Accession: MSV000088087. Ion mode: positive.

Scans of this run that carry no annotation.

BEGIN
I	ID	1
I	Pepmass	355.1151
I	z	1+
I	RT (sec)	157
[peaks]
* 70.0655	12
* 86.0603	8
* 86.0966	14
* 88.0758	10
* 90.9767	13
* 130.0654	10
* 150.0554	17
* 152.0708	24
* 163.0865	9
* 198.0767	8
* 214.1075	12
* 220.9341	9
* 232.1181	12
* 259.3087	8
* 281.1277	13
* 310.1559	8
* 346.4219	8
* 355.1152	100
END

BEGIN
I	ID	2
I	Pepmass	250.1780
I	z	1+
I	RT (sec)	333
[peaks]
* 59.0496	10
* 63.0840	4
* 80.9481	5
* 90.9764	4
* 91.8880	6
* 121.1016	5
* 193.0838	5
* 250.1779	100
END

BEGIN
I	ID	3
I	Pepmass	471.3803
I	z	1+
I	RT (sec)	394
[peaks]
* 64.9778	11
* 81.0700	3
* 96.1138	4
* 97.0651	3
* 100.0635	4
* 112.9886	3
* 123.0419	6
* 126.0135	4
* 159.0123	4
* 165.0911	6
* 220.2493	3
* 317.3449	4
* 471.3803	100
END

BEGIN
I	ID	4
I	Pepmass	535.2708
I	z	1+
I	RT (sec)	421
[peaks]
* 59.0496	14
* 73.0097	6
* 87.0808	6
* 97.0648	7
* 126.9703	6
* 131.9558	6
* 136.0835	7
* 343.2382	7
* 435.2540	8
* 437.2701	10
* 535.2717	100
END
